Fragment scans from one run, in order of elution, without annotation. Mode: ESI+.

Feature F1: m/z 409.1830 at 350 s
81.070 : 2; 89.042 : 4; 116.053 : 71; 172.116 : 100; 204.088 : 21; 391.357 : 2

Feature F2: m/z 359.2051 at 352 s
130.008 : 2; 177.088 : 100; 207.099 : 37; 315.939 : 2; 334.193 : 3

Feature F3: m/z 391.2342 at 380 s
84.038 : 2; 87.044 : 3; 89.060 : 4; 126.084 : 2; 136.906 : 2; 149.023 : 10; 177.088 : 90; 188.091 : 3; 207.099 : 58; 253.140 : 2; 283.151 : 19; 391.232 : 100

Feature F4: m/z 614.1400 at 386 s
91.057 : 63; 227.200 : 16; 268.979 : 16; 328.982 : 29; 330.996 : 15; 344.976 : 16; 402.964 : 33; 404.980 : 100; 446.932 : 22; 446.975 : 25; 450.930 : 11; 460.950 : 23; 464.936 : 24; 478.961 : 13

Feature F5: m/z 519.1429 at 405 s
91.057 : 22; 149.045 : 11; 167.055 : 33; 223.064 : 3; 225.043 : 7; 239.095 : 7; 281.050 : 10; 283.030 : 10; 299.061 : 100; 344.976 : 19; 359.028 : 9; 415.037 : 9

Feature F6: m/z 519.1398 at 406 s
91.057 : 19; 123.115 : 2; 149.045 : 14; 167.055 : 41; 225.042 : 5; 239.095 : 4; 281.049 : 11; 283.030 : 15; 299.061 : 100; 305.806 : 2; 344.977 : 26; 359.030 : 5; 415.034 : 4; 447.343 : 3

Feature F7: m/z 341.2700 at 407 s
85.101 : 1; 86.120 : 1; 249.922 : 1; 296.294 : 21; 341.266 : 100

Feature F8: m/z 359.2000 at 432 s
140.043 : 2; 177.088 : 100; 207.099 : 30; 283.153 : 4; 284.047 : 3

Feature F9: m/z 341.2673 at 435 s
83.108 : 2; 131.110 : 2; 150.026 : 2; 164.932 : 2; 273.144 : 3; 296.294 : 19; 341.266 : 100

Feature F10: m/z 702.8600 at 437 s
90.977 : 39; 91.930 : 2; 158.964 : 44; 226.952 : 100; 294.938 : 6; 362.926 : 18; 430.914 : 3

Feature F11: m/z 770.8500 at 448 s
90.977 : 32; 119.918 : 2; 148.002 : 2; 158.964 : 53; 183.073 : 2; 226.952 : 100; 362.927 : 20; 418.812 : 2; 430.914 : 13

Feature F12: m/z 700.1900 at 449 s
91.057 : 8; 237.080 : 100; 359.029 : 14; 429.091 : 15; 479.691 : 4; 509.153 : 4

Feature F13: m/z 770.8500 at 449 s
90.977 : 29; 158.964 : 42; 226.952 : 100; 362.927 : 21; 430.914 : 8

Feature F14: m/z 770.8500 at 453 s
90.977 : 37; 158.964 : 52; 212.254 : 2; 226.952 : 100; 247.882 : 2; 362.929 : 24; 430.914 : 5; 603.903 : 3

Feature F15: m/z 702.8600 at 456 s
90.977 : 36; 158.964 : 51; 226.952 : 100; 237.078 : 2; 294.938 : 6; 362.926 : 23; 430.913 : 3

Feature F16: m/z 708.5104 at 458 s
327.078 : 12; 383.141 : 31; 439.203 : 55; 495.266 : 100; 497.529 : 4; 551.328 : 60; 607.391 : 52; 663.457 : 43

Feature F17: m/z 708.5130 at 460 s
173.166 : 2; 283.106 : 2; 327.077 : 14; 383.141 : 32; 439.204 : 55; 495.266 : 100; 551.328 : 48; 607.392 : 66; 663.456 : 45

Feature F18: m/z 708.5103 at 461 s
108.984 : 3; 169.081 : 3; 327.077 : 5; 383.142 : 28; 439.204 : 45; 495.266 : 100; 533.305 : 3; 551.329 : 52; 586.807 : 3; 607.392 : 65; 663.454 : 42

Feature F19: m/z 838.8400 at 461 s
90.977 : 26; 158.964 : 43; 226.952 : 100; 294.937 : 3; 362.927 : 22; 430.913 : 17; 498.902 : 2; 697.324 : 2

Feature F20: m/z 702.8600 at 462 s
90.977 : 46; 158.964 : 56; 226.952 : 100; 294.938 : 6; 362.927 : 19; 430.913 : 4

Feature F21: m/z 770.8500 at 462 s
90.977 : 41; 158.964 : 58; 226.952 : 100; 294.938 : 4; 362.927 : 21; 430.914 : 9

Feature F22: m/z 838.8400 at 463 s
90.977 : 31; 158.964 : 47; 226.952 : 100; 294.938 : 5; 362.927 : 25; 430.914 : 17; 498.902 : 2

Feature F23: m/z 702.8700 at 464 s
90.977 : 34; 158.964 : 42; 216.923 : 5; 226.952 : 100; 294.938 : 5; 362.926 : 23; 430.914 : 4

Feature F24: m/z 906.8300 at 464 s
88.032 : 6; 90.977 : 29; 128.112 : 6; 158.964 : 39; 216.923 : 8; 226.951 : 100; 362.928 : 30; 430.915 : 13; 440.515 : 7

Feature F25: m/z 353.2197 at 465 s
83.061 : 3; 124.087 : 13; 148.087 : 18; 230.140 : 100

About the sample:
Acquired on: Q-Exactive
Run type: blank
Project: Corn Time Laps II
